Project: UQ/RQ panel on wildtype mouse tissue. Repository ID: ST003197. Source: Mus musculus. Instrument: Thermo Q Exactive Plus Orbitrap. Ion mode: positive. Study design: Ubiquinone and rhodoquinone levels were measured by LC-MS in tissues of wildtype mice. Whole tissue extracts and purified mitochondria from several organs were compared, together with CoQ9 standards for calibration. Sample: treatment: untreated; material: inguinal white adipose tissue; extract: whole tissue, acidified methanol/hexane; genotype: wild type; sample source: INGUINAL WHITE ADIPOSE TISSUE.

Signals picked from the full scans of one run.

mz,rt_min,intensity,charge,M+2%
810.6,4.01,3.4e4,-,-
688.5,4.01,2.8e4,-,-
792.6,4.01,2.6e4,-,-
680.5,4.01,2.0e4,-,-
640.5,4.01,9.2e3,-,-
769.6,4.02,3.3e4,-,-
605.5,4.02,3.0e4,-,-
703.5,4.02,1.9e4,-,-
834.6,4.02,1.8e4,1,-
729.5,4.02,1.0e4,-,-
714.5,4.02,8.9e3,-,-
766.5,4.03,3.8e4,-,-
732.6,4.03,2.3e4,-,-
612.5,4.03,2.2e4,-,-
619.4,4.03,1.8e4,-,-
731.6,4.03,1.5e4,-,-
605.4,4.03,1.1e4,-,-
687.5,4.03,9.7e3,-,-
652.5,4.03,8.9e3,-,-
716.5,4.04,3.0e4,-,-
656.5,4.04,1.5e4,-,-
643.5,4.04,1.4e4,-,-
776.6,4.05,3.7e4,-,-
700.6,4.05,1.8e4,-,-
778.6,4.05,1.4e4,-,-
852.5,4.05,1.0e4,1,-
840.5,4.06,2.9e4,1,-
658.5,4.06,2.8e4,-,-
616.5,4.06,2.3e4,-,-
754.6,4.06,2.0e4,-,-
629.5,4.06,1.9e4,-,-
909.7,4.06,1.8e4,-,-
611.6,4.06,1.6e4,-,-
606.6,4.06,1.1e4,-,-
714.5,4.06,1.1e4,-,-
805.6,4.06,9.5e3,-,-
903.7,4.06,8.9e3,-,-
893.7,4.07,3.4e4,-,-
657.5,4.07,1.8e4,-,-
874.8,4.07,1.6e4,-,-
728.6,4.07,1.5e4,-,-
630.6,4.07,1.5e4,-,-
881.7,4.07,1.5e4,-,-
952.6,4.07,1.1e4,-,-
901.8,4.07,1.0e4,-,-
822.6,4.07,9.7e3,-,-
766.5,4.08,4.2e4,-,-
774.6,4.08,2.7e4,-,-
694.5,4.08,1.5e4,-,-
834.4,4.08,1.3e4,-,-
938.5,4.08,1.2e4,-,-
835.6,4.08,1.1e4,-,-
743.5,4.08,1.0e4,-,-
864.5,4.08,9.7e3,-,-
854.7,4.08,9.5e3,-,-
648.5,4.09,4.3e4,-,-
686.5,4.09,4.1e4,-,-
817.5,4.09,3.7e4,1,-
604.5,4.09,3.6e4,1,-
735.5,4.09,3.4e4,-,-
703.5,4.09,2.0e4,-,-
857.8,4.09,1.9e4,1,-
611.2,4.09,1.6e4,1,-
690.5,4.09,1.4e4,-,-
908.5,4.09,1.3e4,-,-
699.4,4.09,1.3e4,-,-
801.6,4.09,1.1e4,-,-
600.5,4.10,3.9e4,-,-
855.7,4.10,3.5e4,1,-
865.7,4.10,2.1e4,-,-
661.5,4.10,1.9e4,1,-
620.0,4.10,1.7e4,-,-
613.5,4.10,1.5e4,-,-
652.5,4.10,1.3e4,-,-
797.6,4.10,1.1e4,-,-
619.5,4.11,3.9e4,-,-
870.7,4.11,3.5e4,-,-
871.7,4.11,3.4e4,-,-
872.7,4.11,3.1e4,-,-
617.5,4.11,3.0e4,1,-
833.4,4.11,2.7e4,-,-
659.5,4.11,2.3e4,1,-
899.8,4.11,1.9e4,-,-
888.8,4.11,1.5e4,-,-
819.6,4.11,1.4e4,-,-
757.5,4.11,1.2e4,-,-
906.5,4.12,3.2e4,1,-
874.8,4.12,2.2e4,-,-
640.5,4.12,2.2e4,-,-
676.4,4.12,1.7e4,-,-
710.5,4.12,1.5e4,-,-
602.4,4.12,1.4e4,-,-
624.5,4.12,1.0e4,-,-
610.6,4.13,4.5e4,1,-
714.5,4.13,1.9e4,-,-
638.6,4.13,1.4e4,-,-
638.5,4.13,1.1e4,-,-
848.8,4.13,9.5e3,-,-
614.5,4.14,3.8e4,-,-
643.5,4.14,2.1e4,-,-
728.6,4.14,2.0e4,-,-
607.5,4.14,1.9e4,-,-
936.7,4.14,1.8e4,-,-
798.6,4.14,1.7e4,-,-
939.6,4.14,1.5e4,-,-
669.5,4.14,1.3e4,-,-
763.5,4.14,1.0e4,-,-
604.0,4.15,4.4e4,-,-
729.4,4.15,3.6e4,-,-
631.5,4.15,3.1e4,-,-
883.7,4.15,2.8e4,-,-
841.7,4.15,1.9e4,-,-
613.6,4.15,1.6e4,-,-
724.5,4.15,1.3e4,-,-
670.4,4.15,1.3e4,-,-
635.5,4.16,4.1e4,1,-
730.6,4.16,4.1e4,-,-
774.6,4.16,3.1e4,-,-
657.5,4.16,3.0e4,-,-
665.0,4.16,2.9e4,1,-
670.5,4.16,2.1e4,-,-
650.5,4.16,1.4e4,-,-
795.5,4.16,1.1e4,-,-
624.5,4.16,1.1e4,-,-
897.8,4.17,4.3e4,-,-
656.5,4.17,3.9e4,-,-
606.5,4.17,3.5e4,-,-
636.0,4.17,2.6e4,1,-
878.5,4.17,2.4e4,1,-
608.5,4.17,2.0e4,1,-
881.3,4.17,1.9e4,-,-
796.5,4.17,1.4e4,-,-
858.5,4.17,1.2e4,-,-
621.0,4.17,1.1e4,-,-
896.7,4.18,4.5e4,-,-
693.5,4.18,2.9e4,-,-
908.7,4.18,2.7e4,-,-
714.5,4.18,2.6e4,-,-
686.4,4.18,2.5e4,-,-
696.5,4.18,1.7e4,-,-
721.5,4.18,1.5e4,-,-
738.5,4.18,1.2e4,-,-
868.1,4.18,1.2e4,-,-
859.6,4.18,1.2e4,-,-
605.0,4.18,1.2e4,1,-
621.4,4.19,4.0e4,-,-
809.6,4.19,3.9e4,-,-
669.4,4.19,3.7e4,-,-
702.5,4.19,3.5e4,1,-
694.0,4.19,2.9e4,-,-
723.0,4.19,2.9e4,-,-
626.5,4.19,2.2e4,-,-
607.0,4.19,2.2e4,-,-
773.4,4.19,2.1e4,-,-
839.1,4.19,1.7e4,-,-
611.4,4.19,1.7e4,-,-
940.7,4.19,1.4e4,-,-
651.4,4.19,1.3e4,-,-
727.5,4.19,1.1e4,-,-
612.5,4.20,4.7e4,1,-
649.0,4.20,4.1e4,-,-
616.5,4.20,3.3e4,-,-
620.0,4.20,3.2e4,-,-
731.6,4.20,3.2e4,-,-
752.1,4.20,3.0e4,-,-
781.1,4.20,2.7e4,-,-
757.6,4.20,2.5e4,-,-
927.7,4.20,1.9e4,-,-
818.6,4.20,1.8e4,-,-
888.7,4.20,1.8e4,-,-
833.6,4.20,1.7e4,-,-
834.6,4.20,1.5e4,-,-
876.8,4.20,1.0e4,-,-
658.5,4.21,4.4e4,1,-
838.6,4.21,4.0e4,-,-
684.6,4.21,2.7e4,-,-
652.5,4.21,2.6e4,1,-
698.5,4.21,2.5e4,-,-
692.5,4.21,2.4e4,-,-
704.5,4.21,2.2e4,-,-
738.6,4.21,1.9e4,1,-
826.6,4.21,1.8e4,-,-
657.5,4.22,4.7e4,-,-
751.6,4.22,3.6e4,-,-
610.5,4.22,3.2e4,-,-
852.6,4.22,2.5e4,-,-
654.5,4.22,2.1e4,-,-
710.6,4.22,1.9e4,1,-
726.6,4.22,1.9e4,-,-
612.6,4.23,4.6e4,-,-
822.6,4.23,4.1e4,1,-
693.5,4.23,3.6e4,1,-
604.5,4.23,3.2e4,-,-
841.7,4.23,2.8e4,1,-
714.6,4.23,2.7e4,-,-
936.7,4.23,2.7e4,-,-
810.1,4.23,2.1e4,-,-
846.6,4.23,2.0e4,-,-
617.4,4.23,1.9e4,-,-
712.5,4.23,1.7e4,-,-
897.2,4.23,9.8e3,-,-
639.6,4.23,8.8e3,-,-
765.1,4.24,4.6e4,1,-
649.0,4.24,4.6e4,-,-
647.5,4.24,4.5e4,-,-
678.0,4.24,4.5e4,1,-
780.6,4.24,4.3e4,1,-
659.5,4.24,4.3e4,-,-
794.1,4.24,3.8e4,1,-
640.5,4.24,3.3e4,1,-
823.1,4.24,3.2e4,-,-
821.6,4.24,1.9e4,-,-
626.5,4.24,1.6e4,-,-
860.6,4.24,1.5e4,-,-
693.0,4.24,1.5e4,-,-
878.7,4.24,1.3e4,-,-
853.2,4.24,9.6e3,-,-
682.8,4.24,9.3e3,-,-
851.6,4.25,3.1e4,-,-
872.8,4.25,2.6e4,-,-
820.6,4.25,2.0e4,-,-
696.6,4.25,1.5e4,-,-
669.6,4.25,1.1e4,-,-
796.6,4.26,2.9e4,-,-
613.6,4.26,2.1e4,-,-
967.7,4.26,1.3e4,-,-
910.2,4.26,1.2e4,-,-
623.4,4.26,9.7e3,-,-
938.7,4.27,3.6e4,-,-
879.3,4.27,3.6e4,1,-
880.6,4.27,3.4e4,-,-
881.3,4.27,3.0e4,1,-
841.7,4.27,3.0e4,-,-
643.5,4.27,2.9e4,-,-
797.6,4.27,2.7e4,-,-
741.6,4.27,2.4e4,-,-
795.6,4.27,2.2e4,-,-
727.6,4.27,2.2e4,-,-
983.6,4.27,2.0e4,1,-
737.0,4.27,1.2e4,-,-
692.0,4.28,3.3e4,-,-
733.5,4.28,2.4e4,-,-
852.1,4.28,2.0e4,-,-
601.4,4.28,1.8e4,-,-
844.6,4.28,1.7e4,-,-
605.0,4.28,1.2e4,-,-
624.5,4.29,2.8e4,1,-
666.6,4.29,2.6e4,-,-
682.5,4.29,2.5e4,-,-
845.6,4.29,2.4e4,-,-
636.5,4.29,1.9e4,-,-
625.5,4.29,1.1e4,-,-
652.6,4.30,4.1e4,1,-
638.6,4.30,3.6e4,1,-
694.6,4.30,3.6e4,-,-
703.5,4.30,3.2e4,-,-
654.6,4.30,2.9e4,-,-
796.6,4.30,2.9e4,1,-
622.6,4.30,2.2e4,-,-
817.6,4.30,2.1e4,-,-
812.6,4.30,2.0e4,-,-
754.6,4.30,1.7e4,-,-
779.6,4.30,1.7e4,-,-
798.6,4.30,1.7e4,-,-
721.5,4.30,1.7e4,-,-
843.6,4.30,1.7e4,-,-
753.6,4.30,1.2e4,-,-
996.7,4.30,1.1e4,-,-
611.6,4.30,1.0e4,-,-
659.5,4.31,4.3e4,-,-
757.6,4.31,3.3e4,-,-
715.6,4.31,3.2e4,-,-
650.5,4.31,3.0e4,1,-
616.5,4.31,3.0e4,-,-
717.6,4.31,2.9e4,-,-
743.6,4.31,2.6e4,-,-
738.6,4.31,2.6e4,1,-
769.6,4.31,2.4e4,-,-
668.5,4.31,2.0e4,-,-
825.7,4.31,2.0e4,-,-
826.7,4.31,1.9e4,-,-
635.6,4.31,1.0e4,-,-
612.6,4.32,4.6e4,-,-
645.5,4.32,3.1e4,-,-
630.6,4.32,2.8e4,-,-
930.7,4.32,2.1e4,-,-
854.7,4.32,2.0e4,-,-
712.5,4.33,1.9e4,-,-
618.5,4.33,1.5e4,-,-
664.0,4.33,1.5e4,-,-
991.7,4.33,1.0e4,-,-
695.4,4.34,2.8e4,-,-
740.5,4.34,2.4e4,-,-
660.5,4.34,2.3e4,-,-
650.6,4.34,2.1e4,-,-
998.7,4.34,1.0e4,-,-
797.2,4.36,3.8e4,-,-
652.6,4.36,2.4e4,-,-
738.6,4.36,2.4e4,-,-
837.1,4.36,1.8e4,1,-
764.6,4.36,1.8e4,-,-
605.5,4.36,1.6e4,-,-
875.8,4.36,1.2e4,-,-
665.6,4.36,9.3e3,-,-
904.7,4.37,2.6e4,-,-
617.5,4.37,2.2e4,-,-
792.7,4.37,1.8e4,-,-
655.4,4.37,1.5e4,-,-
743.6,4.38,2.4e4,-,-
857.7,4.39,3.3e4,-,-
684.5,4.39,3.3e4,-,-
774.6,4.39,2.7e4,-,-
672.5,4.39,2.4e4,-,-
608.6,4.39,2.1e4,1,-
632.6,4.39,1.7e4,-,-
971.7,4.39,1.7e4,-,-
894.2,4.40,2.5e4,-,-
852.7,4.40,2.4e4,-,-
704.5,4.40,2.3e4,-,-
810.7,4.40,2.2e4,-,-
817.6,4.40,1.5e4,-,-
613.6,4.41,2.0e4,-,-
617.5,4.42,1.9e4,1,-
854.7,4.42,1.8e4,-,-
666.7,4.42,1.8e4,-,-
923.2,4.42,1.7e4,-,-
801.6,4.43,4.5e4,-,-
796.6,4.43,3.0e4,-,-
683.5,4.43,1.8e4,-,-
739.6,4.43,1.0e4,-,-
703.6,4.44,3.3e4,-,-
764.7,4.44,2.8e4,-,-
643.5,4.44,2.8e4,-,-
872.8,4.44,2.7e4,-,-
850.7,4.44,2.6e4,-,-
637.5,4.44,1.9e4,-,-
676.5,4.44,1.8e4,-,-
677.0,4.44,1.6e4,-,-
767.7,4.44,1.4e4,-,-
711.5,4.44,1.0e4,-,-
642.5,4.45,3.2e4,-,-
757.6,4.45,3.1e4,-,-
677.6,4.45,1.6e4,-,-
754.6,4.45,1.5e4,-,-
655.0,4.45,9.5e3,-,-
621.4,4.46,3.7e4,-,-
731.6,4.46,3.0e4,-,-
825.6,4.46,2.1e4,-,-
632.6,4.46,1.8e4,1,-
833.6,4.46,1.6e4,1,-
606.5,4.46,1.4e4,-,-
682.8,4.46,9.5e3,-,-
604.5,4.47,4.3e4,-,-
649.5,4.47,2.3e4,-,-
876.8,4.47,1.1e4,-,-
718.6,4.48,4.1e4,-,-
796.6,4.48,2.5e4,-,-
687.6,4.49,4.1e4,-,-
672.5,4.49,3.8e4,-,-
822.7,4.49,2.0e4,-,-
721.6,4.49,1.8e4,-,-
871.2,4.49,1.6e4,-,-
611.6,4.49,1.3e4,-,-
705.6,4.49,9.7e3,-,-
613.6,4.50,3.9e4,-,-
716.2,4.50,2.8e4,-,-
661.6,4.50,2.1e4,-,-
681.6,4.50,1.8e4,-,-
607.0,4.50,1.0e4,-,-
740.5,4.51,4.7e4,1,-
803.6,4.51,4.1e4,1,-
695.5,4.51,4.1e4,-,-
717.4,4.51,3.9e4,-,-
633.0,4.51,2.8e4,-,-
620.0,4.51,1.9e4,-,-
648.6,4.51,1.7e4,-,-
848.6,4.51,1.7e4,-,-
685.6,4.52,4.7e4,-,-
829.6,4.52,4.3e4,-,-
689.5,4.52,4.0e4,-,-
768.5,4.52,3.9e4,-,-
668.5,4.52,3.6e4,1,-
736.7,4.52,3.3e4,1,-
708.6,4.52,2.5e4,-,-
662.6,4.52,2.3e4,-,-
809.7,4.52,1.6e4,-,-
753.7,4.52,1.4e4,-,-
640.5,4.53,4.3e4,-,-
645.4,4.53,4.2e4,-,-
749.5,4.53,3.8e4,-,-
875.7,4.53,3.6e4,1,-
738.7,4.53,3.1e4,-,-
717.5,4.53,2.5e4,-,-
862.7,4.53,2.4e4,-,-
821.6,4.53,2.0e4,-,-
607.6,4.53,1.9e4,-,-
683.4,4.53,1.9e4,-,-
623.5,4.53,1.8e4,-,-
785.6,4.54,4.7e4,-,-
728.6,4.54,4.6e4,-,-
